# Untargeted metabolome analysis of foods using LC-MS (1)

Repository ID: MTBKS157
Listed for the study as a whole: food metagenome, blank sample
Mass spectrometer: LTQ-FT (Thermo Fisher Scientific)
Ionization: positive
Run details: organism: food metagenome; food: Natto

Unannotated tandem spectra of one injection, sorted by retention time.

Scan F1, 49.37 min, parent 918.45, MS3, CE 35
Ion m/z, Rel. Int.
824.4632, 100
816.2699, 62
521.4188, 39
859.8538, 31
600.3863, 19
522.8897, 11

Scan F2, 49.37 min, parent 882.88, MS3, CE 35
Ion m/z, Rel. Int.
870.5937, 100
696.3810, 96
760.4399, 84
414.1583, 52
497.5899, 50
878.5442, 32
399.3808, 25

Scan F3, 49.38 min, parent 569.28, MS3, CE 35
Ion m/z, Rel. Int.
456.5660, 100
455.7441, 84
541.3230, 39
498.5778, 28
343.4116, 11

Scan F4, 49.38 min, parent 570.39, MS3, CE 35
Ion m/z, Rel. Int.
541.9692, 100
456.4431, 92
457.3882, 87
428.5216, 62
553.6088, 57
500.0959, 43
343.1339, 25
525.2894, 22
455.4916, 20
542.6979, 20
423.2303, 18
471.2985, 18
306.1256, 14
405.7122, 11

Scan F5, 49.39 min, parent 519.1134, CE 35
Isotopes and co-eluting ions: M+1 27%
Ion m/z, Rel. Int.
271.0726, 100
433.0089, 12

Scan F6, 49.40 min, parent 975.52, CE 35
Ion m/z, Rel. Int.
957.4332, 100
861.8026, 71
686.0675, 53
812.5588, 41
908.3237, 39
893.0231, 39
696.4811, 37
785.8576, 37
916.8389, 35
910.1514, 31
947.9871, 29
904.2692, 29
930.8284, 27
892.0827, 26
609.9808, 26
620.3209, 25
818.1978, 25
697.4201, 23
811.0971, 22
615.4158, 22
692.6904, 21
913.5651, 20

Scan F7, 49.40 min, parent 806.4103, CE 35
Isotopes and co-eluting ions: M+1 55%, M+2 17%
Ion m/z, Rel. Int.
544.2951, 100
516.2935, 40
526.3464, 10
340.2449, 9
402.2867, 6
498.1901, 6
788.5901, 6
469.2405, 5
641.4352, 4
263.1007, 4

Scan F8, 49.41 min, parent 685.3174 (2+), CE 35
Ion m/z, Rel. Int.
553.2073, 100
569.6259, 90
519.3315, 47
523.4431, 42
940.0664, 35
667.4935, 30
390.4865, 29
610.7125, 27
913.9060, 26
586.5796, 26
666.5687, 25
408.5135, 24
948.9521, 23
547.0909, 22
568.5942, 22
655.5656, 20
470.5772, 20
343.3308, 20
526.5021, 20
537.3839, 20
439.3408, 19
302.3239, 18

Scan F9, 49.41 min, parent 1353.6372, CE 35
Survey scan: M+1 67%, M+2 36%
Ion m/z, Rel. Int.
1140.6602, 100
1220.6998, 86
1145.5759, 70
700.3812, 67
1190.6946, 66
1223.1069, 59
1335.3457, 54
1327.6139, 52
774.8356, 43
1246.6719, 41
944.5262, 40
1133.3353, 40
518.4016, 35
1010.6299, 34
1221.4971, 32
789.6110, 32
1193.7539, 30
994.1561, 29
731.7001, 29
942.9244, 28
1117.2229, 28
1336.0195, 28

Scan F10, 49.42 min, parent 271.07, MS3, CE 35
Ion m/z, Rel. Int.
215.0350, 100
153.0460, 46
243.1397, 44
148.9920, 42
253.0673, 23
225.0944, 10
144.9228, 7
159.0188, 7
186.9646, 6

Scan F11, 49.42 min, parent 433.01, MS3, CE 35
Ion m/z, Rel. Int.
271.1482, 100

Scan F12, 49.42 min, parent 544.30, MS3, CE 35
Ion m/z, Rel. Int.
516.3533, 100
526.3743, 38
498.2720, 30
340.2750, 30
469.3518, 23
413.2610, 19
424.1717, 16
334.0001, 15
397.3497, 12
402.2332, 12
300.0895, 7
210.9763, 7
229.1188, 5
527.2966, 5
415.1479, 5
499.2635, 5

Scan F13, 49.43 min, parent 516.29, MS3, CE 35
Ion m/z, Rel. Int.
442.4415, 100
499.3178, 32
402.1418, 27
397.1051, 16
285.1740, 8
313.2549, 8
498.4519, 8
204.1807, 7
419.3788, 6
172.3539, 6
414.3002, 6
374.2731, 4

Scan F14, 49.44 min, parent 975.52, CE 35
Ion m/z, Rel. Int.
862.7777, 100
957.4201, 89
615.2900, 88
966.0797, 70
899.0088, 63
956.7934, 60
906.7120, 58
457.5031, 57
948.4178, 50
886.4697, 48
699.7777, 48
895.3300, 47
958.5278, 46
762.5676, 43
904.5366, 42
456.8542, 42
925.6942, 41
794.2318, 37
871.2352, 31
632.2023, 30
789.7542, 29
651.2143, 29

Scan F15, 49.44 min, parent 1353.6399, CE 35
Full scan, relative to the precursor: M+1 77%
Ion m/z, Rel. Int.
1335.7756, 100
1088.5999, 83
791.8113, 70
1274.7002, 60
607.5991, 56
1247.0815, 49
1192.7434, 48
1204.8304, 45
1206.8296, 39
857.5297, 36
1287.4285, 35
979.4846, 33
1234.1553, 29
1132.5969, 27
893.3538, 27
942.6024, 24
952.8634, 23
505.3354, 23
1140.4935, 23
1262.5967, 21
1165.2249, 21
1290.8894, 21

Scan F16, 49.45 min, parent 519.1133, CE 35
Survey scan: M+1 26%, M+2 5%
Ion m/z, Rel. Int.
271.0668, 100
432.9725, 13

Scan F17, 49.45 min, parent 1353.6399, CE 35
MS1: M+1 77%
Ion m/z, Rel. Int.
1259.7169, 100
1335.3718, 79
1302.2590, 75
1299.0698, 74
1313.9801, 74
1317.0649, 73
1204.4803, 70
1317.6755, 68
1133.9680, 66
1166.9727, 60
1141.6991, 56
777.7482, 53
1247.8604, 52
1285.8925, 51
1199.1377, 50
1002.2034, 47
1266.4070, 47
1222.9839, 46
1082.7173, 45
1321.6829, 45
850.7811, 42
1085.3363, 42

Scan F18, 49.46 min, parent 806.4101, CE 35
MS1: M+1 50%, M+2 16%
Ion m/z, Rel. Int.
544.2749, 100
516.2953, 36
526.3068, 10
402.2590, 9
498.1718, 8
340.2444, 8
641.4700, 6
788.5529, 5
469.2974, 5

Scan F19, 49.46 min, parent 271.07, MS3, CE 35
Ion m/z, Rel. Int.
215.1117, 100
152.9963, 43
243.0732, 38
148.9455, 30
253.0634, 27
225.0478, 11
229.1171, 8
145.0020, 8
159.0771, 5

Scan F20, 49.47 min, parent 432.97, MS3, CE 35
Ion m/z, Rel. Int.
271.1300, 100

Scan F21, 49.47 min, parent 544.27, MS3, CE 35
Ion m/z, Rel. Int.
516.3393, 100
526.2457, 78
340.2881, 30
424.1956, 29
469.2487, 28
481.0787, 23
498.2292, 22
413.0672, 17
402.1844, 7
498.8389, 5

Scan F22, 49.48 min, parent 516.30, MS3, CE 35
Ion m/z, Rel. Int.
442.1981, 100
499.1665, 62
402.2174, 47
397.3333, 35
313.1126, 25
286.1738, 6
168.9122, 6
471.2773, 6
285.1126, 5
419.6658, 5
240.3321, 5

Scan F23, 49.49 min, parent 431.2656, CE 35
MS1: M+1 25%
Ion m/z, Rel. Int.
300.0881, 100
272.1619, 21
414.2212, 7

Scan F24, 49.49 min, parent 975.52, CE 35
Ion m/z, Rel. Int.
615.2119, 100
957.4606, 71
862.1199, 66
904.4353, 48
812.6122, 43
714.8880, 43
811.6155, 43
844.5613, 41
919.2147, 36
958.4415, 34
914.4042, 32
457.4290, 32
946.8847, 28
843.5970, 27
633.3729, 26
944.5969, 26
852.4271, 25
933.1142, 25
728.4617, 24
885.7177, 23
595.5535, 23
713.8076, 22

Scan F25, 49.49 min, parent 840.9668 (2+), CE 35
Ion m/z, Rel. Int.
719.0088, 100
775.5398, 87
662.3139, 28
728.0712, 26
1337.6130, 17
669.5043, 16
1436.6505, 15
662.9828, 10
1437.8234, 7
605.8923, 6
1338.6604, 5
1111.5403, 5
1224.4159, 5
761.2806, 4
704.8123, 4
709.7684, 4

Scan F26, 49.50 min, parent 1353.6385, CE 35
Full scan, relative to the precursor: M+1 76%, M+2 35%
Ion m/z, Rel. Int.
769.2528, 100
1227.5535, 67
1294.4580, 67
1222.5718, 66
1313.5322, 63
1102.4402, 50
1331.9001, 49
1206.5718, 48
1221.7289, 39
1091.5469, 38
1150.7944, 36
1217.5786, 35
1163.9675, 31
1187.5977, 31
1300.4321, 30
861.5864, 29
1119.8975, 29
1229.9841, 28
602.9828, 28
923.6423, 27
1269.2595, 27
1191.3433, 24

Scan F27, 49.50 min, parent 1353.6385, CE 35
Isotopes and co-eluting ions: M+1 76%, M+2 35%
Ion m/z, Rel. Int.
1289.4624, 100
1190.6508, 85
934.3530, 79
1301.8212, 77
878.8295, 77
1161.4768, 68
1276.7638, 62
1205.8903, 57
1001.8054, 53
816.2609, 48
1337.1340, 47
1223.7139, 47
1073.9052, 47
1318.7501, 46
708.3225, 45
1093.2544, 44
704.4801, 40
657.3832, 40
653.3096, 39
1256.2627, 38
1247.6682, 36
1135.0377, 35

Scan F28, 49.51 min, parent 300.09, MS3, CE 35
Ion m/z, Rel. Int.
272.1778, 100
283.2228, 5

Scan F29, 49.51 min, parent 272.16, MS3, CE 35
Ion m/z, Rel. Int.
255.1263, 100
200.2172, 6
227.1307, 5

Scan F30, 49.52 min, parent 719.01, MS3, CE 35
Ion m/z, Rel. Int.
662.3804, 100
669.3122, 23
605.6843, 14
648.3598, 13
704.7796, 13
663.0266, 13
613.0143, 11
653.2125, 8
660.4105, 7
602.2724, 6
489.2236, 5
538.2299, 5
653.8166, 5
596.8015, 4

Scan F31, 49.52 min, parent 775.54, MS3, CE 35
Ion m/z, Rel. Int.
718.8559, 100
662.3146, 34
761.5848, 22
719.5107, 20
669.4816, 19
722.3055, 18
709.7964, 15
602.2332, 9
711.7200, 8
726.0627, 7
715.4341, 7
612.9822, 6
762.4438, 5
607.3443, 5

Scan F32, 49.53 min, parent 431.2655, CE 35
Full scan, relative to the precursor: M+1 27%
Ion m/z, Rel. Int.
300.0916, 100
272.2198, 20
414.2539, 6

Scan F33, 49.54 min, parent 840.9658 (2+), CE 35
Ion m/z, Rel. Int.
718.9986, 100
775.5616, 81
728.0225, 25
662.5201, 25
1337.6282, 15
1436.7366, 12
669.3531, 11
605.9389, 8
761.5925, 7
705.1493, 7
1338.7028, 6
1437.7922, 6
709.8391, 5
669.9885, 5
1111.5428, 4

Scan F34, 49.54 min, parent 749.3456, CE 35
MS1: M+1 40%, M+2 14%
Ion m/z, Rel. Int.
600.3379, 100
414.1459, 21
572.3011, 20
731.3843, 16
386.3219, 11
522.3214, 10
501.2559, 8
369.0681, 7
373.2568, 5
593.3181, 5

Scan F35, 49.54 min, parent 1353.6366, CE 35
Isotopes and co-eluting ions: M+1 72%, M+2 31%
Ion m/z, Rel. Int.
1289.2347, 100
913.1807, 92
1133.1317, 83
1318.5857, 81
1199.2056, 78
1047.0293, 74
1105.4069, 73
1226.5781, 61
940.6050, 59
1336.2849, 58
1028.4385, 56
1244.7261, 56
1153.7915, 51
1071.0289, 49
596.1172, 49
818.7650, 42
1114.4133, 39
1298.4968, 39
1053.6017, 39
1241.9565, 37
1048.3535, 37
567.5279, 36

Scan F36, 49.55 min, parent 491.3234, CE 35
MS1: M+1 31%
Ion m/z, Rel. Int.
279.1331, 100
360.2325, 71
326.1793, 56
245.1682, 33
473.3295, 31
213.0138, 24
315.2129, 22
247.1264, 21
281.1366, 16
445.2029, 11
265.2046, 8
261.1915, 7
374.2297, 7
231.0770, 5

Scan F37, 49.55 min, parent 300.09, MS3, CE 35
Ion m/z, Rel. Int.
272.1765, 100
283.1881, 6

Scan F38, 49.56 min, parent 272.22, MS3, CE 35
Ion m/z, Rel. Int.
255.1034, 100
200.1391, 6
227.1781, 6

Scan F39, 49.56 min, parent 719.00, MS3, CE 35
Ion m/z, Rel. Int.
662.3801, 100
605.8198, 29
704.9166, 14
662.9909, 14
653.3939, 12
669.3976, 12
648.4167, 12
612.7262, 7
602.3755, 6
596.6329, 5
670.1032, 4

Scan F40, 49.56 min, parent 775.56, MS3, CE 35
Ion m/z, Rel. Int.
718.9080, 100
662.2463, 25
722.3154, 12
725.8707, 12
761.5439, 12
710.0122, 9
607.0577, 7
715.4974, 7
669.6557, 6
605.9315, 6
662.8975, 5
716.7021, 5
602.1412, 5
729.4184, 4
704.4907, 4

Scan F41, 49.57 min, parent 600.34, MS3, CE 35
Ion m/z, Rel. Int.
572.2663, 100
471.3751, 57
501.3221, 28
556.4341, 23
555.2672, 19
414.1803, 15
582.3887, 11
444.2423, 6
483.2392, 5
441.3054, 4

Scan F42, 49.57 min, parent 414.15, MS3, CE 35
Ion m/z, Rel. Int.
386.2150, 100
258.1233, 45
369.2793, 23
370.3233, 12
379.3183, 9
343.0710, 8
396.3937, 7
315.1882, 6
280.1747, 4

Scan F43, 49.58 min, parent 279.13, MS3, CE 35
Ion m/z, Rel. Int.
166.0338, 100
119.9962, 65
233.1193, 36
85.8880, 32
260.8149, 23
261.4938, 16

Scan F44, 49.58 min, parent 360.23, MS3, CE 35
Ion m/z, Rel. Int.
315.1138, 100
247.0411, 79
261.1137, 31
213.2219, 15

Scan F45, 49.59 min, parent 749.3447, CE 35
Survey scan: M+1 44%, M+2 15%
Ion m/z, Rel. Int.
600.2381, 100
572.2754, 20
414.2776, 19
522.2767, 10
731.3048, 9
386.3182, 9
373.1560, 5
369.1699, 4
593.1891, 4
501.2759, 4
555.3396, 4

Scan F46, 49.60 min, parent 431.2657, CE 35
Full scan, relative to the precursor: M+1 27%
Ion m/z, Rel. Int.
300.0927, 100
272.1977, 20
414.3478, 7

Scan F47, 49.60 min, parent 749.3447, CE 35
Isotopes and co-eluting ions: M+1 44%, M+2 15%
Ion m/z, Rel. Int.
601.2822, 100
600.2785, 90
414.2020, 24
572.2841, 18
573.4061, 16
415.1931, 12
386.1828, 11
522.2085, 10
732.3397, 10
523.1453, 9
731.3323, 8
387.2114, 5
502.3263, 5
369.2567, 4
373.1185, 4

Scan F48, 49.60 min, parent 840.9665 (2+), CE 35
Ion m/z, Rel. Int.
719.0339, 100
775.5703, 76
662.5246, 23
728.0592, 20
669.5267, 11
1337.7094, 10
1436.6786, 9
761.7458, 6
726.0018, 6
1437.8285, 5
1224.5804, 5
605.8390, 5
1338.7609, 5
612.9432, 4

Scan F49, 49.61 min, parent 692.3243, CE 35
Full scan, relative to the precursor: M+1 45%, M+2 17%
Ion m/z, Rel. Int.
543.2971, 100
515.3708, 48
522.2566, 30
674.3455, 16
357.2575, 15
336.1526, 12
373.2241, 12
498.2948, 7
319.2740, 6
673.6236, 4

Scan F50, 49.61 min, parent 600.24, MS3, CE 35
Ion m/z, Rel. Int.
572.2924, 100
471.3904, 51
556.5071, 19
555.2523, 18
501.2021, 17
414.2699, 14
582.3413, 10
343.0831, 6
483.1965, 5
444.1694, 4

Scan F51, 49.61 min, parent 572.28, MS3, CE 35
Ion m/z, Rel. Int.
555.2932, 100
498.2095, 26
501.3104, 18
312.2397, 14
441.2539, 13
484.2979, 10
414.0905, 4

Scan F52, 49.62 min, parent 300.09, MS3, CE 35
Ion m/z, Rel. Int.
272.1186, 100
283.1931, 5

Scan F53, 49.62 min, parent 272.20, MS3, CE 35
Ion m/z, Rel. Int.
255.1951, 100
227.2020, 4
200.1297, 4

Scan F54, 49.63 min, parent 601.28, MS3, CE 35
Ion m/z, Rel. Int.
573.3872, 100
572.2979, 66
471.3373, 52
472.4136, 45
556.4038, 35
501.3089, 21
557.4724, 18
502.3323, 18
414.1046, 15
555.3391, 11
583.3558, 11
415.3120, 11
484.3393, 7
483.2884, 6
373.2950, 4
445.3425, 4
444.1224, 4

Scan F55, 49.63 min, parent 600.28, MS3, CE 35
Ion m/z, Rel. Int.
572.3747, 100
471.3494, 59
501.1733, 31
556.4702, 23
414.2524, 17
555.2300, 17
582.3005, 13
483.3590, 7
444.4000, 5
441.3065, 5
386.2653, 4

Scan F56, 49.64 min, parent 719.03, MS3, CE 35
Ion m/z, Rel. Int.
662.4119, 100
605.6747, 19
704.9662, 17
612.9498, 11
669.2480, 9
653.3043, 8
606.4141, 7
596.8010, 6
648.3909, 5
669.8546, 5
649.4262, 4

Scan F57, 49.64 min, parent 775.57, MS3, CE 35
Ion m/z, Rel. Int.
718.9029, 100
662.3743, 27
725.9560, 22
722.3019, 17
669.2901, 14
653.3792, 8
663.0920, 6
705.0093, 6
605.6857, 5
489.2453, 4
762.2764, 4

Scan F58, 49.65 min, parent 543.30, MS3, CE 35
Ion m/z, Rel. Int.
515.3453, 100
414.2692, 66
357.1149, 30
373.2389, 27
444.2317, 26
498.2970, 15
426.3545, 14
499.3562, 11
472.1035, 11
508.4682, 9
312.0671, 8
356.0993, 7
258.1371, 6
398.4549, 5
526.2849, 4

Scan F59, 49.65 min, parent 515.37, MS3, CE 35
Ion m/z, Rel. Int.
498.1998, 100
312.1557, 75
357.1738, 65
384.2910, 20
284.1893, 17
345.1897, 17
427.3038, 8
399.3876, 4
159.0983, 4

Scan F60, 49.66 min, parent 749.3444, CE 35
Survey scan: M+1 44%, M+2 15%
Ion m/z, Rel. Int.
600.2825, 100
414.2010, 20
572.3204, 20
522.2894, 9
731.4287, 9
386.1955, 8
593.2188, 6
501.2881, 5

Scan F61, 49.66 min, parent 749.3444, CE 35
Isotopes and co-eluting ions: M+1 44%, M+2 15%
Ion m/z, Rel. Int.
600.3030, 100
601.3779, 55
414.2050, 22
572.3145, 19
573.4088, 11
522.1733, 10
386.2050, 9
731.4041, 9
415.2606, 8
732.4196, 6
373.1391, 4
369.1878, 4
523.1927, 4
501.2130, 4

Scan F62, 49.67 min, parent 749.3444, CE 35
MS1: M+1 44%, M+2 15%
Ion m/z, Rel. Int.
602.3718, 100
600.2993, 72
601.3406, 47
414.1814, 23
733.3421, 20
574.4165, 18
524.3347, 16
415.2507, 14
572.3720, 12
386.1863, 10
416.2211, 9
595.3035, 8
573.4064, 8
523.3249, 7
503.2204, 5
373.0873, 5
387.2395, 4
370.3077, 4
369.1493, 4

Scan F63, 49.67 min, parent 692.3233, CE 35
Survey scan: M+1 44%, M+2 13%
Ion m/z, Rel. Int.
543.2307, 100
515.2341, 47
522.2355, 30
357.1740, 16
373.1924, 15
674.4730, 13
336.2443, 13
498.2835, 8
312.2393, 6
319.2535, 5
673.8652, 5
